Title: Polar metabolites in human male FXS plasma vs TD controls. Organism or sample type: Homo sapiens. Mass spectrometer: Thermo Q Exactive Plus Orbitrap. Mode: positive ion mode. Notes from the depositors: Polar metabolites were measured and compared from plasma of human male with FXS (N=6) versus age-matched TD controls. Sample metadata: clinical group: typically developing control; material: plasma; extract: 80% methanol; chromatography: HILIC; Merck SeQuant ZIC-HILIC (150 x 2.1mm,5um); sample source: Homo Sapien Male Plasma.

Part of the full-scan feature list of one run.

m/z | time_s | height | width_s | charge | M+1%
130.159 | 275 | 1.1e6 | 40 | - | -
114.077 | 275 | 8.4e5 | 7 | - | -
74.097 | 276 | 3.6e6 | 16 | - | -
114.062 | 276 | 3.2e6 | 13 | 1 | 3
114.061 | 276 | 1.2e6 | 16 | 1 | 9
115.087 | 276 | 1.2e6 | 119 | - | -
114.059 | 276 | 5.9e5 | 14 | - | -
114.070 | 277 | 3.4e6 | 17 | 1 | 11
152.022 | 277 | 1.6e6 | 19 | - | -
114.078 | 277 | 8.2e5 | 9 | - | -
114.056 | 277 | 6.9e5 | 16 | - | -
73.077 | 277 | 6.0e5 | 105 | - | -
114.027 | 277 | 5.8e5 | 10 | - | -
115.069 | 279 | 2.0e7 | 19 | 1 | 2
136.048 | 279 | 3.5e6 | 16 | 1 | 5
166.072 | 279 | 1.0e6 | 23 | - | -
114.066 | 280 | 4.4e8 | 19 | 1 | 0
227.125 | 280 | 2.3e7 | 16 | 1 | 10
115.063 | 280 | 4.9e6 | 14 | 1 | 6
249.106 | 280 | 8.3e5 | 14 | 1 | 12
110.060 | 280 | 6.2e5 | 19 | - | -
218.138 | 282 | 1.0e7 | 20 | 1 | 10
171.076 | 282 | 1.3e6 | 20 | 1 | 12
90.092 | 282 | 1.2e6 | 36 | - | -
114.054 | 283 | 8.8e5 | 19 | - | -
114.074 | 283 | 8.2e5 | 20 | - | -
215.139 | 285 | 7.9e5 | 19 | 1 | 21
345.086 | 287 | 1.7e6 | 17 | 1 | 19
180.138 | 287 | 7.0e5 | 52 | 1 | 12
126.101 | 289 | 1.2e6 | 13 | - | -
175.108 | 289 | 1.1e6 | 16 | - | -
72.081 | 289 | 7.9e5 | 145 | - | -
210.050 | 289 | 5.8e5 | 14 | - | -
120.081 | 290 | 2.6e7 | 13 | 1 | 9
166.086 | 290 | 2.5e7 | 14 | 1 | 10
103.054 | 290 | 1.8e6 | 13 | 1 | 10
172.106 | 290 | 1.5e6 | 13 | - | -
95.061 | 290 | 9.2e5 | 46 | - | -
86.060 | 290 | 8.2e5 | 26 | - | -
118.065 | 290 | 7.7e5 | 16 | - | -
200.128 | 292 | 7.6e5 | 26 | - | -
138.055 | 292 | 7.5e5 | 17 | - | -
241.154 | 292 | 7.3e5 | 23 | 1 | 19
158.117 | 293 | 3.9e6 | 17 | - | -
123.055 | 293 | 3.0e6 | 17 | - | -
127.087 | 295 | 6.8e5 | 30 | - | -
212.095 | 296 | 9.6e6 | 168 | - | -
229.154 | 296 | 7.4e6 | 17 | 1 | 12
88.076 | 296 | 5.9e6 | 6 | - | -
140.118 | 296 | 1.1e6 | 27 | - | -
141.066 | 297 | 2.9e6 | 17 | 1 | 7
112.087 | 299 | 6.8e5 | 192 | - | -
137.046 | 300 | 9.9e5 | 6 | 1 | 9
141.102 | 300 | 8.1e5 | 40 | - | -
213.098 | 302 | 7.7e5 | 27 | - | -
276.136 | 303 | 1.1e7 | 19 | 1 | 15
74.097 | 303 | 4.8e6 | 19 | - | -
194.102 | 303 | 1.7e6 | 29 | 1 | 8
138.102 | 303 | 1.6e6 | 80 | - | -
127.087 | 303 | 7.3e5 | 16 | - | -
122.081 | 305 | 8.3e6 | 60 | - | -
88.076 | 305 | 6.7e6 | 9 | - | -
123.055 | 305 | 2.9e6 | 10 | - | -
137.046 | 305 | 1.6e6 | 9 | 1 | 6
132.102 | 305 | 1.0e6 | 9 | - | -
95.061 | 305 | 9.6e5 | 14 | - | -
142.086 | 305 | 6.4e5 | 14 | 1 | 10
130.159 | 309 | 9.9e5 | 10 | - | -
148.097 | 309 | 6.8e5 | 27 | - | -
104.107 | 310 | 7.3e6 | 13 | - | -
86.097 | 310 | 4.2e6 | 9 | - | -
111.092 | 310 | 8.9e5 | 107 | - | -
178.086 | 313 | 7.7e5 | 16 | 1 | 10
209.092 | 318 | 7.9e5 | 17 | 1 | 13
76.076 | 319 | 2.7e6 | 4 | - | -
114.066 | 319 | 1.9e6 | 16 | - | -
146.060 | 319 | 1.3e6 | 14 | 1 | 9
126.103 | 319 | 7.4e5 | 29 | - | -
144.102 | 320 | 3.2e7 | 16 | 1 | 0
132.102 | 320 | 2.2e7 | 30 | 1 | 7
145.105 | 320 | 2.3e6 | 16 | 1 | 3
76.076 | 322 | 1.1e7 | 7 | - | -
95.061 | 323 | 1.5e6 | 19 | - | -
104.107 | 325 | 6.5e6 | 13 | - | -
124.087 | 326 | 6.6e6 | 23 | 1 | 7
168.077 | 326 | 2.0e6 | 17 | 1 | 11
130.086 | 326 | 1.0e6 | 6 | - | -
219.170 | 326 | 8.4e5 | 11 | 1 | 9
76.076 | 330 | 5.2e7 | 13 | 1 | 3
105.102 | 330 | 5.6e6 | 47 | - | -
106.086 | 330 | 1.3e6 | 6 | - | -
151.144 | 332 | 1.2e7 | 11 | 1 | 6
88.076 | 332 | 6.8e6 | 16 | - | -
186.112 | 332 | 6.4e6 | 14 | 1 | 10
113.108 | 332 | 4.1e6 | 54 | - | -
90.092 | 332 | 1.2e6 | 44 | - | -
202.118 | 332 | 1.1e6 | 19 | 1 | 11
204.123 | 333 | 1.1e8 | 16 | 1 | 10
123.055 | 333 | 2.7e6 | 26 | - | -
130.086 | 335 | 1.1e7 | 10 | 1 | 8
84.081 | 335 | 3.3e6 | 16 | 1 | 7
106.086 | 335 | 2.0e6 | 11 | - | -
85.029 | 335 | 1.2e6 | 13 | - | -
239.106 | 335 | 7.8e5 | 16 | - | -
86.097 | 336 | 1.2e7 | 33 | 1 | 6
136.062 | 336 | 4.5e6 | 13 | - | -
179.005 | 336 | 1.6e6 | 14 | - | -
204.130 | 336 | 5.8e5 | 17 | - | -
118.081 | 338 | 3.2e6 | 17 | - | -
139.119 | 338 | 9.9e5 | 17 | - | -
118.076 | 338 | 8.4e5 | 16 | - | -
193.154 | 339 | 1.1e7 | 13 | 1 | 8
92.111 | 339 | 5.9e5 | 16 | - | -
130.086 | 340 | 7.8e6 | 9 | - | -
127.123 | 340 | 1.0e6 | 87 | - | -
118.086 | 342 | 8.4e8 | 16 | 1 | 0
119.090 | 342 | 4.7e7 | 16 | 1 | 2
235.165 | 345 | 5.9e6 | 13 | 1 | 10
257.147 | 345 | 5.3e6 | 11 | 1 | 10
156.042 | 345 | 5.2e6 | 20 | 1 | 6
273.121 | 345 | 3.5e6 | 14 | 1 | 9
119.083 | 345 | 3.1e6 | 17 | - | -
118.092 | 345 | 2.9e6 | 9 | - | -
118.080 | 345 | 1.6e6 | 16 | 1 | 17
140.068 | 345 | 1.6e6 | 16 | - | -
118.127 | 345 | 1.2e6 | 10 | - | -
190.107 | 345 | 6.3e5 | 17 | - | -
133.032 | 346 | 3.1e6 | 14 | 1 | 5
118.068 | 346 | 7.0e5 | 11 | - | -
119.093 | 346 | 5.9e5 | 14 | - | -
118.078 | 347 | 1.3e6 | 16 | - | -
118.099 | 347 | 1.3e6 | 7 | - | -
188.070 | 349 | 1.9e7 | 16 | 1 | 12
205.097 | 349 | 1.2e7 | 16 | 1 | 11
150.058 | 349 | 8.1e6 | 14 | 1 | 6
138.055 | 349 | 5.3e6 | 4 | - | -
118.074 | 349 | 1.7e6 | 7 | - | -
118.096 | 349 | 1.2e6 | 16 | - | -
104.053 | 349 | 1.1e6 | 14 | - | -
87.092 | 349 | 1.0e6 | 66 | - | -
156.072 | 349 | 9.0e5 | 16 | - | -
159.091 | 349 | 6.0e5 | 16 | - | -
138.102 | 350 | 2.1e6 | 33 | - | -
72.081 | 350 | 1.3e6 | 66 | - | -
146.060 | 350 | 9.7e5 | 18 | - | -
248.149 | 350 | 7.8e5 | 13 | 1 | 11
130.159 | 353 | 2.5e6 | 23 | - | -
126.103 | 353 | 9.6e5 | 34 | - | -
118.100 | 353 | 8.8e5 | 9 | - | -
138.048 | 355 | 7.1e5 | 13 | - | -
136.062 | 357 | 4.8e6 | 14 | - | -
88.076 | 359 | 7.5e6 | 26 | - | -
139.050 | 359 | 2.9e6 | 14 | 1 | 7
124.087 | 359 | 2.6e6 | 11 | - | -
127.087 | 359 | 1.1e6 | 50 | - | -
138.055 | 360 | 1.6e8 | 14 | 1 | 8
122.081 | 362 | 8.6e6 | 13 | - | -
129.102 | 362 | 8.8e5 | 21 | - | -
119.016 | 362 | 7.7e5 | 13 | - | -
136.062 | 363 | 5.6e6 | 6 | - | -
176.011 | 363 | 1.2e6 | 14 | 1 | 10
126.103 | 363 | 1.1e6 | 10 | - | -
138.050 | 363 | 6.5e5 | 14 | - | -
186.112 | 365 | 8.3e5 | 16 | 1 | 12
88.076 | 366 | 8.7e6 | 10 | - | -
123.055 | 366 | 3.3e6 | 23 | - | -
111.055 | 366 | 8.0e5 | 20 | 1 | 6
112.039 | 366 | 6.4e5 | 14 | - | -
122.081 | 367 | 1.0e7 | 34 | - | -
157.061 | 367 | 5.4e6 | 16 | 1 | 6
138.102 | 367 | 2.5e6 | 9 | - | -
140.118 | 367 | 1.7e6 | 28 | - | -
166.086 | 367 | 1.4e6 | 17 | 1 | 12
129.102 | 367 | 1.1e6 | 10 | - | -
143.081 | 367 | 1.0e6 | 16 | 1 | 9
74.097 | 369 | 6.2e6 | 17 | - | -
104.107 | 369 | 5.9e6 | 49 | - | -
120.066 | 369 | 3.0e6 | 14 | 1 | 5
162.112 | 369 | 1.5e6 | 17 | 1 | 8
141.102 | 369 | 1.1e6 | 103 | - | -
127.087 | 370 | 1.3e6 | 13 | - | -
115.123 | 370 | 9.7e5 | 50 | - | -
105.102 | 372 | 7.5e6 | 63 | 1 | 5
282.119 | 372 | 1.4e6 | 19 | 1 | 13
104.071 | 373 | 1.2e7 | 6 | - | -
74.097 | 375 | 6.6e6 | 6 | - | -
140.118 | 375 | 1.6e6 | 7 | - | -
95.061 | 375 | 1.0e6 | 11 | - | -
88.076 | 376 | 8.7e6 | 17 | - | -
138.102 | 377 | 2.6e6 | 10 | - | -
104.071 | 379 | 1.7e7 | 10 | 1 | 4
74.097 | 379 | 6.4e6 | 21 | - | -
148.097 | 380 | 1.1e7 | 16 | 1 | 6
72.081 | 380 | 9.5e6 | 6 | 1 | 10
123.055 | 382 | 3.0e6 | 11 | - | -
127.087 | 382 | 1.2e6 | 7 | - | -
140.118 | 383 | 1.7e6 | 10 | - | -
170.092 | 385 | 2.3e7 | 14 | 1 | 8
136.062 | 385 | 6.6e6 | 39 | - | -
124.087 | 385 | 6.0e6 | 21 | - | -
138.102 | 385 | 3.3e6 | 10 | - | -
129.102 | 385 | 3.0e6 | 19 | 1 | 7
126.103 | 385 | 1.6e6 | 21 | - | -
111.092 | 385 | 9.8e5 | 41 | - | -
109.076 | 385 | 6.6e5 | 19 | - | -
130.086 | 386 | 6.4e6 | 13 | 1 | 7
119.090 | 386 | 3.9e6 | 19 | 1 | 2
86.097 | 386 | 1.5e6 | 10 | - | -
87.092 | 386 | 1.5e6 | 33 | - | -
84.081 | 386 | 1.4e6 | 13 | 1 | 5
72.081 | 387 | 2.8e7 | 10 | - | -
123.103 | 387 | 7.6e5 | 11 | - | -
146.081 | 390 | 1.2e7 | 13 | 1 | 7
113.108 | 390 | 5.2e6 | 36 | 1 | 8
126.103 | 390 | 1.7e6 | 26 | 1 | 9
115.087 | 390 | 1.4e6 | 50 | - | -
168.069 | 390 | 1.3e6 | 41 | 1 | 6
194.084 | 390 | 9.0e5 | 16 | 1 | 11
100.076 | 390 | 8.5e5 | 13 | - | -
88.076 | 392 | 8.9e6 | 11 | - | -
117.074 | 392 | 1.8e6 | 4 | - | -
123.055 | 393 | 2.9e6 | 9 | - | -
147.113 | 396 | 2.8e6 | 20 | 1 | 7
127.087 | 396 | 1.2e6 | 21 | - | -
70.066 | 399 | 2.4e7 | 9 | 1 | 12
116.084 | 399 | 6.7e5 | 11 | - | -
104.107 | 400 | 4.0e6 | 10 | - | -
116.065 | 400 | 1.1e6 | 16 | - | -
70.066 | 402 | 3.3e7 | 7 | 1 | 0
117.074 | 402 | 2.8e7 | 14 | 1 | 8
157.097 | 402 | 9.8e5 | 21 | - | -
176.128 | 402 | 6.6e5 | 16 | - | -
160.034 | 402 | 6.5e5 | 17 | - | -
116.071 | 403 | 4.8e8 | 14 | 1 | 0
121.087 | 403 | 3.7e6 | 10 | - | -
234.077 | 403 | 2.5e6 | 34 | 1 | 10
104.107 | 405 | 5.7e6 | 16 | - | -
138.102 | 405 | 3.8e6 | 19 | - | -
124.087 | 405 | 2.3e6 | 7 | - | -
90.092 | 405 | 2.1e6 | 16 | - | -
250.051 | 405 | 1.8e6 | 43 | - | -
203.139 | 405 | 1.0e6 | 19 | 1 | 10
121.087 | 406 | 4.0e6 | 13 | - | -
117.068 | 406 | 1.7e6 | 11 | - | -
160.097 | 406 | 6.2e5 | 19 | - | -
189.123 | 406 | 5.9e5 | 14 | - | -
70.066 | 407 | 3.0e7 | 9 | - | -
182.081 | 407 | 9.4e6 | 16 | 1 | 10
136.076 | 407 | 3.4e6 | 13 | 1 | 10
165.054 | 407 | 2.7e6 | 16 | 1 | 10
125.071 | 407 | 1.6e6 | 6 | - | -
241.154 | 407 | 9.2e5 | 17 | - | -
116.084 | 407 | 8.5e5 | 6 | - | -
116.057 | 407 | 6.4e5 | 9 | - | -
91.055 | 407 | 6.2e5 | 20 | - | -
104.118 | 409 | 2.5e6 | 84 | - | -
119.049 | 409 | 8.2e5 | 17 | - | -
147.044 | 409 | 8.1e5 | 14 | - | -
123.044 | 410 | 1.2e6 | 17 | - | -
172.133 | 410 | 7.5e5 | 16 | - | -
205.118 | 412 | 1.7e6 | 13 | 1 | 10
88.076 | 413 | 1.4e7 | 6 | 1 | 4
123.055 | 413 | 3.3e6 | 20 | - | -
87.092 | 413 | 1.6e6 | 21 | - | -
118.086 | 415 | 1.9e8 | 6 | 1 | 6
138.055 | 415 | 2.2e7 | 6 | - | -
74.097 | 415 | 1.9e7 | 6 | 1 | 4
204.123 | 415 | 1.4e7 | 6 | - | -
114.066 | 415 | 1.4e7 | 6 | - | -
122.081 | 415 | 1.2e7 | 26 | 1 | 5
105.102 | 415 | 8.4e6 | 21 | - | -
124.087 | 415 | 7.1e6 | 6 | - | -
171.113 | 415 | 5.4e6 | 70 | 1 | 8
104.071 | 415 | 5.3e6 | 6 | 1 | 4
138.102 | 415 | 5.0e6 | 20 | 1 | 8
144.982 | 415 | 4.0e6 | 6 | - | -
113.108 | 415 | 3.9e6 | 24 | - | -
125.071 | 415 | 3.9e6 | 11 | - | -
224.128 | 415 | 3.1e6 | 24 | 1 | 11
148.097 | 415 | 2.9e6 | 6 | - | -
130.086 | 415 | 2.9e6 | 6 | - | -
194.117 | 415 | 2.5e6 | 19 | 1 | 8
144.102 | 415 | 2.5e6 | 13 | 1 | 9
86.097 | 415 | 2.5e6 | 7 | 1 | 4
140.118 | 415 | 2.5e6 | 6 | - | -
76.076 | 415 | 2.4e6 | 6 | - | -
179.126 | 415 | 2.1e6 | 6 | - | -
111.092 | 415 | 1.9e6 | 16 | 1 | 6
130.159 | 415 | 1.9e6 | 24 | 1 | 7
146.980 | 415 | 1.7e6 | 6 | - | -
95.061 | 415 | 1.5e6 | 24 | 1 | 8
155.154 | 415 | 1.5e6 | 7 | - | -
100.112 | 415 | 1.4e6 | 7 | - | -
205.097 | 415 | 1.3e6 | 7 | - | -
166.086 | 415 | 1.1e6 | 10 | - | -
214.091 | 415 | 1.0e6 | 59 | - | -
139.018 | 415 | 1.0e6 | 19 | - | -
139.123 | 415 | 8.3e5 | 210 | - | -
123.040 | 415 | 8.2e5 | 58 | - | -
146.165 | 415 | 7.8e5 | 6 | - | -
154.134 | 415 | 7.4e5 | 73 | - | -
202.180 | 415 | 6.8e5 | 10 | - | -
186.124 | 415 | 6.7e5 | 74 | - | -
102.128 | 415 | 6.3e5 | 68 | - | -
119.083 | 415 | 6.0e5 | 6 | - | -
97.992 | 415 | 6.0e5 | 16 | - | -
132.102 | 416 | 1.1e7 | 10 | 1 | 7
143.081 | 416 | 1.2e6 | 13 | 1 | 10
229.154 | 417 | 1.1e7 | 14 | 1 | 11
127.087 | 417 | 1.1e6 | 20 | - | -
249.108 | 419 | 2.2e6 | 16 | - | -
102.092 | 419 | 7.7e5 | 10 | - | -
233.124 | 419 | 7.5e5 | 11 | - | -
146.117 | 420 | 2.9e6 | 4 | - | -
88.076 | 422 | 9.1e6 | 17 | - | -
113.107 | 422 | 6.4e6 | 7 | - | -
162.091 | 422 | 1.3e6 | 7 | - | -
145.133 | 422 | 1.3e6 | 6 | - | -
162.127 | 422 | 6.2e5 | 13 | - | -
162.135 | 423 | 6.5e5 | 18 | - | -
104.107 | 425 | 3.9e6 | 11 | - | -
162.112 | 426 | 6.9e8 | 14 | 1 | 8
163.109 | 426 | 2.6e6 | 13 | - | -
102.092 | 427 | 2.0e6 | 13 | - | -
162.107 | 429 | 4.6e6 | 6 | - | -
103.039 | 429 | 1.0e6 | 14 | - | -
162.100 | 429 | 8.4e5 | 14 | - | -
162.047 | 429 | 7.3e5 | 9 | - | -
146.117 | 430 | 3.1e7 | 14 | 1 | 8
160.133 | 430 | 2.7e7 | 14 | 1 | 8
123.055 | 430 | 3.2e6 | 17 | - | -
166.053 | 433 | 6.4e5 | 10 | - | -
74.097 | 434 | 6.0e6 | 53 | - | -
175.108 | 434 | 1.1e6 | 13 | - | -
129.066 | 434 | 8.3e5 | 17 | - | -
156.102 | 436 | 1.0e6 | 14 | - | -
113.107 | 440 | 3.6e6 | 63 | - | -
144.102 | 440 | 1.9e6 | 24 | 1 | 9
140.118 | 440 | 1.6e6 | 28 | - | -
129.102 | 440 | 1.4e6 | 37 | - | -
252.144 | 440 | 8.2e5 | 78 | - | -
145.133 | 440 | 6.3e5 | 40 | - | -
123.055 | 443 | 4.8e6 | 44 | - | -
259.092 | 443 | 1.1e6 | 10 | 1 | 12
276.144 | 444 | 3.1e6 | 10 | 1 | 11
212.095 | 447 | 3.6e7 | 21 | 1 | 8
122.081 | 447 | 9.5e6 | 51 | - | -
191.102 | 447 | 6.4e6 | 17 | 1 | 8
158.154 | 449 | 5.9e5 | 24 | 1 | 13
90.055 | 453 | 1.4e6 | 14 | 1 | 5
235.092 | 454 | 1.3e7 | 16 | 1 | 8
189.123 | 454 | 6.2e5 | 16 | 1 | 9
136.062 | 456 | 7.6e6 | 57 | - | -
194.102 | 456 | 3.2e6 | 64 | 1 | 8
116.071 | 456 | 1.6e6 | 23 | - | -
252.107 | 456 | 9.7e5 | 9 | 1 | 8
269.107 | 457 | 8.6e5 | 40 | 1 | 8
144.102 | 457 | 7.8e5 | 13 | - | -
205.082 | 459 | 1.5e6 | 10 | 1 | 8
174.087 | 459 | 5.8e5 | 13 | 1 | 11
140.118 | 462 | 2.5e6 | 14 | 1 | 8
127.087 | 464 | 1.6e6 | 19 | - | -
141.102 | 464 | 1.1e6 | 50 | - | -
156.042 | 464 | 1.1e6 | 6 | - | -
250.093 | 464 | 5.9e5 | 61 | - | -
74.061 | 466 | 3.3e6 | 9 | 1 | 3
83.061 | 466 | 1.9e6 | 6 | - | -
132.077 | 466 | 1.3e6 | 4 | - | -
195.113 | 466 | 1.1e6 | 47 | - | -
152.118 | 466 | 9.4e5 | 48 | - | -
212.139 | 466 | 8.8e5 | 41 | - | -
120.066 | 467 | 1.3e7 | 11 | 1 | 5
102.055 | 467 | 3.2e6 | 11 | 1 | 6
87.092 | 469 | 2.2e6 | 13 | - | -
213.123 | 469 | 7.9e5 | 40 | - | -
156.077 | 470 | 1.3e8 | 14 | 1 | 7
110.071 | 470 | 4.1e7 | 14 | 1 | 6
162.097 | 470 | 5.5e6 | 14 | - | -
93.045 | 470 | 1.6e6 | 13 | - | -
157.074 | 470 | 1.5e6 | 13 | 1 | 7
115.088 | 470 | 1.4e6 | 14 | - | -
86.097 | 470 | 7.5e5 | 30 | - | -
318.129 | 470 | 7.1e5 | 14 | 1 | 12
144.113 | 470 | 5.8e5 | 40 | - | -
106.086 | 472 | 1.2e7 | 17 | 1 | 5
88.076 | 472 | 1.1e7 | 43 | 1 | 4
178.058 | 472 | 6.3e6 | 13 | 1 | 7
104.118 | 472 | 4.7e6 | 23 | - | -
138.102 | 472 | 2.8e6 | 65 | - | -
95.061 | 472 | 2.2e6 | 16 | - | -
126.103 | 472 | 1.5e6 | 44 | 1 | 10
111.055 | 473 | 5.6e6 | 14 | 1 | 7
124.087 | 473 | 2.1e6 | 31 | - | -
112.087 | 473 | 1.4e6 | 20 | - | -
166.097 | 473 | 1.0e6 | 23 | 1 | 8
220.108 | 476 | 1.4e6 | 16 | 1 | 10
203.175 | 476 | 1.1e6 | 47 | 1 | 10
202.097 | 476 | 1.1e6 | 18 | - | -
238.118 | 476 | 8.1e5 | 14 | - | -
83.061 | 477 | 1.2e7 | 6 | 1 | 6
